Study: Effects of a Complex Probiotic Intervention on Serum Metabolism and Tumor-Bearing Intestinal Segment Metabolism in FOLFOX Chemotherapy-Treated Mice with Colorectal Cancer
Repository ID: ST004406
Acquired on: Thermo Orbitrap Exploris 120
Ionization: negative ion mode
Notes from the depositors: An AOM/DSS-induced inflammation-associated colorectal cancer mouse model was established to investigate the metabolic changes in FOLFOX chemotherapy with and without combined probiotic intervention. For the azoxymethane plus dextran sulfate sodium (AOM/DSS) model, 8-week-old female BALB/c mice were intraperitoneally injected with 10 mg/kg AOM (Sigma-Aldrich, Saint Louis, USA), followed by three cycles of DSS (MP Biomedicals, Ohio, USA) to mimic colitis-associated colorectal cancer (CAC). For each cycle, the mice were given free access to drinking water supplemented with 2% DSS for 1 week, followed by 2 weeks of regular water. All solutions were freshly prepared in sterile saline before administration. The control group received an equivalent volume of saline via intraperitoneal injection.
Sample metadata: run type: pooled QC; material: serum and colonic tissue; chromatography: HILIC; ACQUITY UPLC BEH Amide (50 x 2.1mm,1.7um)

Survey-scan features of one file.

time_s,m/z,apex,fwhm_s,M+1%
12,94.980,6.7e6,8,-
12,666.057,3.1e7,3,47
12,98.949,8.1e6,2,-
12,489.276,5.9e6,2,-
12,353.824,4.1e6,2,-
12,319.046,3.0e6,2,-
12,431.735,3.0e6,2,-
12,355.822,2.2e6,2,-
13,188.985,1.3e8,3,5
13,117.020,4.4e7,4,-
13,349.000,3.4e7,3,-
13,335.058,8.5e6,2,-
13,204.980,6.5e6,2,-
13,245.011,3.0e6,3,-
13,109.029,2.2e6,4,-
14,465.302,8.6e8,3,31
14,172.990,5.8e8,3,7
14,187.006,4.3e8,3,7
14,321.042,1.7e8,2,15
14,201.022,1.5e8,3,9
14,265.146,9.2e7,3,13
14,333.006,4.3e7,3,18
14,479.318,3.2e7,3,32
14,293.177,2.9e7,3,15
14,203.001,2.4e7,4,8
14,477.302,2.0e7,3,38
14,493.333,1.8e7,3,28
14,93.034,9.1e6,2,-
14,363.016,8.8e6,3,-
14,463.286,8.7e6,3,-
14,245.047,8.5e6,3,-
14,505.333,6.2e6,3,-
14,337.037,5.9e6,3,-
14,309.172,5.3e6,4,-
14,353.198,4.7e6,4,-
14,153.018,4.4e6,2,-
14,353.032,4.0e6,4,-
14,173.990,3.1e6,3,-
14,311.167,1.9e8,3,19
14,325.182,1.7e8,3,19
14,339.198,1.1e8,3,20
14,481.296,3.7e6,3,-
14,247.027,3.3e6,4,-
14,509.328,2.1e6,4,-
15,212.001,2.6e9,3,9
15,297.151,5.6e7,3,17
15,446.991,1.4e7,2,27
15,188.001,1.3e7,3,-
15,79.957,1.2e7,3,-
15,132.045,8.2e6,2,-
15,462.965,7.8e6,5,15
15,126.904,7.8e6,3,-
15,79.955,6.3e6,3,-
15,80.965,3.9e6,2,-
15,470.068,3.6e6,3,-
16,223.027,7.7e8,3,-
16,239.058,6.7e8,3,-
16,165.040,4.7e8,3,4
16,313.077,4.4e8,3,20
16,297.045,1.5e8,3,-
16,224.026,9.4e7,3,10
16,91.021,8.7e7,3,-
16,240.058,8.6e7,3,-
16,225.024,7.0e7,3,-
16,241.055,6.6e7,3,-
16,166.039,5.3e7,3,-
16,373.043,3.5e7,3,26
16,298.045,3.3e7,3,-
16,299.025,2.9e7,3,-
16,112.985,2.6e7,3,-
16,299.042,2.3e7,3,16
16,149.009,2.2e7,3,-
16,820.182,2.0e7,3,74
16,371.064,1.9e7,3,34
16,746.164,1.7e7,3,68
16,894.201,1.5e7,3,79
16,425.162,1.5e7,3,25
16,968.219,1.2e7,3,78
16,672.146,1.1e7,3,65
16,315.057,1.0e7,3,-
16,574.448,1.0e7,2,-
16,357.012,7.1e6,2,30
16,300.024,6.3e6,3,-
16,749.163,5.6e6,2,-
16,303.051,5.1e6,3,-
16,267.053,5.1e6,2,-
16,616.459,4.9e6,3,-
16,301.021,4.2e6,3,-
16,598.128,4.2e6,2,-
16,571.109,4.0e6,2,-
16,445.082,3.9e6,3,-
16,647.126,3.9e6,2,-
16,282.993,3.4e6,2,-
16,227.021,3.3e6,3,-
16,505.049,3.1e6,2,-
16,573.107,3.0e6,2,-
16,720.145,2.9e6,2,-
16,206.996,2.9e6,3,-
16,868.184,2.9e6,2,-
16,646.127,2.8e6,2,-
